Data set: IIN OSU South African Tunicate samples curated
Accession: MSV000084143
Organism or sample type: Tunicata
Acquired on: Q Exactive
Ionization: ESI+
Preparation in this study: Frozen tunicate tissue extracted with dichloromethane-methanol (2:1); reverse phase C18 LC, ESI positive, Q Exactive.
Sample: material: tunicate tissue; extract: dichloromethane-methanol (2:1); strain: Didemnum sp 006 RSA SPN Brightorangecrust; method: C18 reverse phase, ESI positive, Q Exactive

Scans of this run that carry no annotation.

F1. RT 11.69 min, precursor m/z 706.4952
<masses>495.265 607.390 439.203 551.326 663.453 383.142 327.079 184.073 171.789 84.908</masses>
<heights>999 549 538 445 383 268 101 41 27 25</heights>

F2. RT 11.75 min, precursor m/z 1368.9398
<masses>663.453 495.265 607.390 551.328 439.203 383.141 330.014 553.716 82.987 235.824</masses>
<heights>999 997 660 584 500 143 28 27 26 25</heights>

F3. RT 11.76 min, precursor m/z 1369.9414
<masses>495.265 663.453 496.269 664.458 607.392 439.203 551.328 608.395 552.332 440.206 383.141 327.077 384.143 236.996 713.778 1210.982 386.380 272.079 310.033 859.552 515.058 119.886</masses>
<heights>999 615 558 538 529 527 515 367 291 256 162 71 60 43 43 41 40 40 38 37 35 34</heights>

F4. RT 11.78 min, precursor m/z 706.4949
<masses>495.265 607.390 551.328 439.203 663.453 383.140 327.078</masses>
<heights>999 538 529 522 352 280 107</heights>

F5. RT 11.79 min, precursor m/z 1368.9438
<masses>495.265 663.452 551.329 439.204 607.390 383.141 1263.997 731.906 738.291 272.724 620.688</masses>
<heights>999 651 596 539 495 196 56 55 49 45 42</heights>

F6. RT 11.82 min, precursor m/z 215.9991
<masses>87.977 173.988</masses>
<heights>999 659</heights>

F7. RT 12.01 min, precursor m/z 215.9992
<masses>87.977 173.988 175.098 92.860</masses>
<heights>999 686 41 21</heights>

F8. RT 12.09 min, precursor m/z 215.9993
<masses>87.977 173.988 193.891 119.844 134.071 174.104</masses>
<heights>999 681 24 24 23 20</heights>

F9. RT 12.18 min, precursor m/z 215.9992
<masses>87.977 173.988 155.810 93.004</masses>
<heights>999 698 27 22</heights>

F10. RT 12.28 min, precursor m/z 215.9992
<masses>87.977 173.988 96.933 180.055</masses>
<heights>999 751 23 21</heights>

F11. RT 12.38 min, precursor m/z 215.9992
<masses>87.977 173.988 145.036 104.903</masses>
<heights>999 667 23 21</heights>

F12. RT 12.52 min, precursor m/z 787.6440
<masses>787.641 293.208 559.430 522.465 85.101 776.652 784.180 367.848 227.941 95.957 85.106</masses>
<heights>999 190 183 72 68 67 66 53 53 49 44</heights>

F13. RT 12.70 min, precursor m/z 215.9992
<masses>87.977 173.988 134.070 124.163</masses>
<heights>999 617 22 20</heights>

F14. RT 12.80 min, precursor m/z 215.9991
<masses>87.977 173.988 134.070 174.103 174.864</masses>
<heights>999 651 30 23 21</heights>

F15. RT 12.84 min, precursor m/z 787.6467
<masses>787.641 559.432 293.209 95.085 522.461 521.455 608.301 533.350 641.659 547.468 220.035 84.007</masses>
<heights>999 284 186 121 63 61 54 53 51 49 48 44</heights>

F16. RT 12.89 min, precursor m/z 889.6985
<masses>889.689 341.209 131.085 105.070 285.242 101.071 95.085 91.054 93.070 607.435 145.100 109.101 85.101 570.459 117.070 744.425 201.164 133.101 81.070 119.085</masses>
<heights>999 167 162 157 148 120 110 93 92 90 85 84 84 82 73 72 69 66 57 54</heights>

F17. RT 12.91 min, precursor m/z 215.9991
<masses>87.977 173.988 175.098 174.102 156.857</masses>
<heights>999 592 39 24 20</heights>

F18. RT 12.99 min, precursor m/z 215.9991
<masses>87.977 173.988 131.088</masses>
<heights>999 625 22</heights>

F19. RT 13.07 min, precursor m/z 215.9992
<masses>87.977 173.988 174.102</masses>
<heights>999 632 27</heights>

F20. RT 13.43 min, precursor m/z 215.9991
<masses>87.977 173.989 148.954</masses>
<heights>999 598 21</heights>
